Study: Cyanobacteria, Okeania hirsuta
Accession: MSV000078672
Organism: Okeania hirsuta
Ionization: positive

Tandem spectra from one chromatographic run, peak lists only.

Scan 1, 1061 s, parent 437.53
mass/charge  Height
143.189  23
144.041  156
145.001  31
182.015  137
301.259  220
367.275  89
369.362  23
399.272  65
405.282  999
406.285  238

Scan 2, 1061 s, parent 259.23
mass/charge  Height
165.094  132
170.986  46
173.153  139
175.019  331
185.224  209
189.194  44
212.987  404
231.056  999
241.286  288
250.215  219

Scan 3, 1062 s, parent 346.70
mass/charge  Height
303.025  126
304.198  128
311.068  231
315.214  191
327.270  248
328.279  189
328.928  999
330.706  368
332.784  241
341.950  186

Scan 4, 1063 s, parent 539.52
mass/charge  Height
185.056  591
259.051  473
377.277  999
378.224  291
447.289  322
507.334  125
509.384  135
510.529  227
511.478  217
521.336  414

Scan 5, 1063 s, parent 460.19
mass/charge  Height
399.101  110
400.063  999
424.274  192
425.341  20

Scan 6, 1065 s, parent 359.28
mass/charge  Height
106.072  64
135.044  44
191.919  107
257.320  58
271.219  69
281.286  133
299.194  896
301.185  999
313.326  72
317.255  46

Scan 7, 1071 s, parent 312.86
mass/charge  Height
91.009  82
140.033  33
148.996  459
157.109  25
200.011  21
204.871  999
241.108  25
284.882  36
295.206  35
304.251  49

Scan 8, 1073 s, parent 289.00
mass/charge  Height
106.124  230
130.999  348
174.996  715
177.043  273
218.197  148
220.832  341
242.839  326
247.043  198
271.003  999
280.807  310

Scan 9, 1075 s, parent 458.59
mass/charge  Height
164.087  35
202.119  96
370.245  183
372.310  50
399.085  157
402.350  89
408.018  216
422.360  48
426.178  999
440.082  322

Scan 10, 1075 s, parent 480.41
mass/charge  Height
339.334  33
366.239  25
422.505  33
442.346  999
443.309  275
444.326  228
445.416  45
462.129  111

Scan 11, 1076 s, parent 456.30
mass/charge  Height
164.174  28
182.076  22
200.148  48
370.290  209
402.249  77
406.088  274
424.145  999
437.950  250

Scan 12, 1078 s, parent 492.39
mass/charge  Height
162.121  98
312.204  112
348.416  165
349.274  78
392.179  94
448.357  283
454.374  200
455.319  85
460.207  999
461.395  246

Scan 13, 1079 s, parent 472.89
mass/charge  Height
236.219  263
297.302  140
300.230  140
332.133  119
333.409  122
390.045  158
413.176  163
439.318  158
440.166  999
445.943  199

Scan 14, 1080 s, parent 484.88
mass/charge  Height
423.959  192
425.164  999
426.290  119
452.418  201
456.048  168
457.501  121
458.190  266
466.769  202
467.495  405
468.509  118

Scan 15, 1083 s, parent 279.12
mass/charge  Height
149.069  479
203.118  38
204.236  248
204.908  999
222.745  50
237.172  23

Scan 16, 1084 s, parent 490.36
mass/charge  Height
217.107  134
293.099  123
312.129  226
347.303  116
348.264  240
446.319  463
454.353  350
458.227  999
459.290  322
475.127  140

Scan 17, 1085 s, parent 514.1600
mass/charge  Height
386.143  39
404.071  64
422.010  89
436.232  102
453.917  70
464.275  41
467.960  50
469.099  30
482.138  999
495.979  105

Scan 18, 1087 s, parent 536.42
mass/charge  Height
440.342  455
441.322  68
448.273  156
449.243  23
476.304  999
477.312  175
478.253  53
500.234  197
501.257  30

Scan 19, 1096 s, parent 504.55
mass/charge  Height
408.324  118
409.405  24
444.251  999
445.324  279

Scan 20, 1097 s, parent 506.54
mass/charge  Height
192.116  22
408.354  60
409.448  26
410.343  145
411.419  22
446.252  999
447.211  188
448.246  32
470.360  64
488.327  20

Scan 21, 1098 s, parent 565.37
mass/charge  Height
185.073  362
259.103  506
403.222  999
404.351  195
457.320  114
504.376  253
505.258  276
506.345  200
547.339  247
548.273  152

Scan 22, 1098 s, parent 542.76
mass/charge  Height
339.380  312
436.684  264
437.342  205
469.121  999
470.233  260
474.745  198
496.206  846
506.320  390
510.069  493
525.278  313

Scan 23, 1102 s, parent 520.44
mass/charge  Height
247.180  214
264.050  166
424.280  482
432.247  679
459.666  159
460.286  999
461.279  258
478.236  344
484.270  331
492.249  399

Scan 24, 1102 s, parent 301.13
mass/charge  Height
175.119  154
189.236  103
205.145  99
215.188  554
219.065  74
241.241  255
255.216  86
265.104  156
273.040  156
283.168  999

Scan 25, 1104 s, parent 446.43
mass/charge  Height
236.120  113
279.288  43
303.998  55
386.404  29
410.383  728
411.365  101
414.341  154
415.426  85
428.329  999
432.460  25

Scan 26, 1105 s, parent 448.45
mass/charge  Height
279.165  110
304.907  78
404.381  55
410.251  998
411.353  192
412.352  169
416.228  439
417.244  59
430.363  999
431.290  185

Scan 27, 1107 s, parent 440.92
mass/charge  Height
184.128  451
315.835  232
327.137  234
408.376  858
409.405  450
412.092  208
413.382  227
414.294  390
426.207  999
431.890  222

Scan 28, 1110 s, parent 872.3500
mass/charge  Height
453.526  232
484.224  382
534.526  236
549.383  293
660.233  743
662.268  999
780.609  275
811.259  416
813.194  631
826.098  545

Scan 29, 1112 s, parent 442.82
mass/charge  Height
168.024  121
168.994  24
222.258  22
223.747  99
231.809  21
358.417  24
411.421  127
427.377  999
428.522  60

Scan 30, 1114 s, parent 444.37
mass/charge  Height
168.075  67
170.022  34
224.155  62
239.117  32
239.963  87
240.745  85
411.786  66
412.461  94
428.098  999
428.939  137

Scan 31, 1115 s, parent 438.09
mass/charge  Height
143.949  77
182.065  83
230.169  116
340.150  52
404.735  143
405.419  331
413.946  39
421.291  999
421.985  125
423.413  47

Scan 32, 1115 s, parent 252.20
mass/charge  Height
83.964  54
133.017  120
168.914  999
214.210  24
216.104  521
216.951  139
224.137  58
239.892  53

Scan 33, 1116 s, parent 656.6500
mass/charge  Height
443.549  663
444.337  999
444.976  449

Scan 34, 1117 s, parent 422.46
mass/charge  Height
144.055  126
170.149  90
198.126  999
216.188  619
224.248  166
287.062  84
386.346  207
390.202  779
404.262  586
408.211  160

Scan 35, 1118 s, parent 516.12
mass/charge  Height
424.258  72
437.174  65
455.185  127
456.228  112
465.135  147
466.233  209
483.120  827
484.135  999
497.133  243
498.113  326

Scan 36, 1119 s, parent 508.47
mass/charge  Height
412.449  20
420.328  42
448.317  386
449.378  83
462.241  318
463.355  64
472.340  999
473.399  241
478.285  28
479.236  28

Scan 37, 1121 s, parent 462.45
mass/charge  Height
260.122  78
363.145  286
378.272  85
379.965  82
398.281  359
406.282  78
426.329  999
427.288  217
434.238  416
435.256  152

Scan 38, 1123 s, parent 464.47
mass/charge  Height
365.024  376
380.303  85
382.393  98
398.305  250
408.411  98
426.317  999
427.350  327
428.344  166
436.301  414
437.295  146

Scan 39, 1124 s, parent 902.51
mass/charge  Height
404.477  155
581.376  136
607.672  334
625.382  999
661.437  161
714.426  266
804.816  115
857.142  127
884.613  380
892.515  160

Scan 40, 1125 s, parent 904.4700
mass/charge  Height
537.522  258
607.297  145
625.302  999
626.248  263
768.496  133
835.361  112
859.592  118
871.409  107
885.547  783
886.528  377

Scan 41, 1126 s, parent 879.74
mass/charge  Height
333.186  366
407.189  388
504.105  264
522.006  445
567.344  999
569.239  926
718.572  264
723.577  329
751.096  371
810.817  322

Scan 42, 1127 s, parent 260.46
mass/charge  Height
133.057  247
134.105  210
148.059  354
162.897  185
175.968  181
232.193  980
238.285  999
241.757  219
244.831  303
253.826  205

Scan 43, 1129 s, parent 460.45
mass/charge  Height
372.284  338
409.327  104
410.409  157
424.322  999
425.411  166
428.045  316
442.209  214
444.288  182
446.245  410
447.293  209

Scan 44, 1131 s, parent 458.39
mass/charge  Height
202.124  47
370.404  137
372.268  68
402.164  43
408.227  397
422.248  41
426.212  972
440.049  999
441.979  83
443.274  42

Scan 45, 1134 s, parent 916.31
mass/charge  Height
552.564  141
639.087  470
687.658  105
754.415  143
781.018  160
860.824  129
880.615  134
883.538  999
884.437  538
898.012  191

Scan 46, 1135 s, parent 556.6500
mass/charge  Height
198.897  221
233.180  189
243.239  277
286.882  199
416.678  233
471.990  999
472.798  223
483.072  641
538.558  236
547.267  276

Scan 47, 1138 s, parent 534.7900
mass/charge  Height
177.170  233
221.020  197
243.093  303
300.928  183
398.289  219
450.048  999
461.168  367
466.358  171
501.995  185
516.295  380

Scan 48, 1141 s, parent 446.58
mass/charge  Height
236.191  51
242.939  35
304.230  35
340.411  37
362.255  49
410.314  999
411.480  161
414.400  188
428.236  558
429.271  264

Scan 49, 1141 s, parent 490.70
mass/charge  Height
176.140  98
177.014  191
199.000  195
221.025  269
242.928  339
287.047  149
300.964  159
325.329  112
406.127  999
472.368  228

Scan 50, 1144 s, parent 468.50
mass/charge  Height
176.989  175
199.098  117
221.076  276
242.875  365
256.965  68
282.872  72
300.929  78
384.231  999
441.284  75
450.310  118

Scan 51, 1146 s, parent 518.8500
mass/charge  Height
261.985  118
304.273  93
383.206  115
422.442  124
458.273  999
459.337  790
460.266  153
482.055  106
483.507  140
490.339  686

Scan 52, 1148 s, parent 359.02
mass/charge  Height
106.140  27
174.961  121
177.098  32
271.144  23
299.202  130
314.364  29
317.223  48
340.422  999

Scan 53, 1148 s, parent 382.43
mass/charge  Height
135.120  100
191.206  99
202.058  594
250.204  734
278.085  999
322.294  189
323.142  135
349.985  696
351.142  90
363.450  68

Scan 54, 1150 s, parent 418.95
mass/charge  Height
226.959  281
284.030  402
293.233  245
358.436  371
359.444  300
382.849  476
386.139  313
400.329  571
401.438  999
403.227  338

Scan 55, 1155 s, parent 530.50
mass/charge  Height
334.332  67
410.272  190
411.320  39
442.303  999
443.374  131

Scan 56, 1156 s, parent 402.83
mass/charge  Height
199.254  37
220.908  81
235.229  40
264.819  28
318.071  203
318.752  53
340.421  999
384.377  34
385.391  31
388.209  23

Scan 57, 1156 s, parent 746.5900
mass/charge  Height
290.340  514
301.325  244
482.579  828
491.524  274
587.293  283
594.836  249
687.238  249
688.638  370
710.993  278
728.786  999

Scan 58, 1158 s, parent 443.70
mass/charge  Height
323.123  86
338.069  52
351.051  257
355.218  58
359.890  81
383.087  412
384.207  47
411.255  999
412.292  222
435.160  915

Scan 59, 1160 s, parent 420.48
mass/charge  Height
202.936  93
204.107  75
271.202  79
315.260  54
326.180  60
337.176  63
387.660  173
388.261  999
399.398  477
402.403  144

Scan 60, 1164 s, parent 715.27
mass/charge  Height
221.057  227
256.998  524
300.941  999
308.996  385
353.015  701
440.871  234
539.351  322
547.339  979
626.850  263
671.295  992

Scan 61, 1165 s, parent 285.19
mass/charge  Height
87.994  768
158.966  632
163.869  509
175.038  680
187.017  660
216.940  532
229.084  564
243.306  535
257.193  999
266.714  657

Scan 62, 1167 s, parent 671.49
mass/charge  Height
221.022  352
257.069  653
265.075  297
300.850  692
308.984  439
352.994  587
503.160  797
514.449  254
583.259  585
627.345  999

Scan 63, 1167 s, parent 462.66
mass/charge  Height
185.955  349
337.168  154
405.188  201
424.199  999
426.312  507
427.408  225
430.364  320
434.273  563
439.757  148
444.303  934

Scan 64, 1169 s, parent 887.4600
mass/charge  Height
531.425  47
559.416  20
591.271  999
609.296  359
869.235  440

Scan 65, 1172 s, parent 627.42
mass/charge  Height
221.000  303
257.161  337
300.848  999
309.111  235
353.194  203
459.063  983
495.007  155
539.117  552
583.046  792
608.882  164

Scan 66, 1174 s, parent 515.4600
mass/charge  Height
321.131  205
322.256  368
454.469  180
455.431  999
483.381  57
486.304  57
487.233  21
497.307  43
500.518  25
501.547  30

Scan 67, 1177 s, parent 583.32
mass/charge  Height
220.993  241
257.122  473
265.007  249
282.949  263
300.938  999
309.021  230
380.439  277
415.223  884
495.172  629
539.097  427

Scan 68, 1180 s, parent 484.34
mass/charge  Height
164.019  23
200.068  51
398.388  205
412.290  22
430.254  74
434.132  240
451.684  67
452.337  999
457.327  33
466.019  223

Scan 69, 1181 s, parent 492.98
mass/charge  Height
329.388  359
356.900  542
433.512  651
448.931  758
460.687  637
461.476  999
465.367  745
475.657  711
478.247  486
479.278  526

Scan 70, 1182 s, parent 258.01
mass/charge  Height
88.021  531
89.126  92
102.045  167
103.063  160
167.958  113
184.221  65
201.927  97
230.071  999
240.212  421
243.229  179

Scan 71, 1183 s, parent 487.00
mass/charge  Height
202.026  66
398.248  133
430.353  49
436.058  296
436.998  34
454.221  999
455.307  166
459.326  41
468.096  345
469.308  41

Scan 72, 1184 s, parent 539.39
mass/charge  Height
177.015  404
220.911  235
257.131  489
264.869  239
283.029  194
300.897  999
309.011  142
371.174  952
451.000  438
495.191  609

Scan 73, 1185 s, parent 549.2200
mass/charge  Height
221.017  155
239.106  174
320.368  211
412.468  211
420.482  254
506.172  193
521.059  586
530.486  999
531.484  330
534.021  160

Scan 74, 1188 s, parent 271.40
mass/charge  Height
135.065  214
147.042  251
171.021  291
211.266  512
214.978  438
228.151  339
239.156  417
241.184  209
253.113  999
255.860  173

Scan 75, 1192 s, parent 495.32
mass/charge  Height
177.103  270
220.966  181
239.131  107
256.949  364
283.180  112
300.969  779
309.057  108
327.204  999
407.215  269
451.103  249

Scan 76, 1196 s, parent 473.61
mass/charge  Height
143.976  94
218.073  101
236.203  999
313.195  105
353.268  66
404.911  111
429.158  58
445.475  52
446.374  48
456.440  413

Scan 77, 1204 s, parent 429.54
mass/charge  Height
235.161  469
261.105  999
372.429  229
401.083  244
402.378  735
406.975  219
411.401  624
414.322  983
415.311  753
419.991  433

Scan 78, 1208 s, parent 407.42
mass/charge  Height
132.972  513
151.106  48
176.942  164
195.150  58
221.196  52
239.053  999
257.003  274
300.278  48
301.015  290
363.188  115

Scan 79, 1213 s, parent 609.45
mass/charge  Height
515.378  44
531.365  224
532.388  66
549.276  26
559.278  100
560.295  26
563.384  40
577.318  84
591.273  999
592.256  222

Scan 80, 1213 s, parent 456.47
mass/charge  Height
279.227  82
282.240  23
354.262  167
392.301  21
424.310  999
425.345  204
442.363  51

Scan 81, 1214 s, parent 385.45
mass/charge  Height
308.083  454
318.312  337
328.129  340
352.936  682
357.356  293
358.288  946
367.240  999
369.243  513
370.291  704
382.986  327

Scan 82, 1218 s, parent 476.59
mass/charge  Height
433.413  111
438.369  999
439.367  303
444.335  173
448.326  471
449.340  253
458.209  514
459.304  116
461.282  381
462.434  261

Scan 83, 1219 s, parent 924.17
mass/charge  Height
555.173  541
613.202  502
614.164  553
644.061  348
645.190  999
646.020  455
653.105  338
814.195  436
879.656  424
891.271  774

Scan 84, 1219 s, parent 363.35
mass/charge  Height
132.923  241
150.988  47
176.948  177
195.022  999
212.926  41
257.057  123
300.985  65
319.115  46

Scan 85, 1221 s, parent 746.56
mass/charge  Height
277.077  259
482.326  999
489.970  427
545.424  611
560.761  238
563.258  189
575.848  182
660.605  284
710.847  214
714.050  451

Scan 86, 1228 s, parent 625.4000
mass/charge  Height
521.345  283
537.511  167
538.377  999
539.363  191
552.318  104
565.372  684
566.331  243
581.277  535
607.265  933
608.258  175

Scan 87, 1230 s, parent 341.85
mass/charge  Height
108.038  184
232.124  321
235.278  466
240.265  634
256.188  175
265.072  214
300.315  173
315.274  251
323.229  999
324.300  333

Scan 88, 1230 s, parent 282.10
mass/charge  Height
136.104  23
151.111  26
186.195  20
200.256  23
212.003  22
245.240  76
264.128  103
265.174  999
273.075  32
273.990  29

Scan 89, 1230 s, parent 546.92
mass/charge  Height
200.204  40
218.202  65
236.119  999
237.211  71
290.266  66
370.457  41
371.330  33
410.373  97
528.379  621
529.458  160
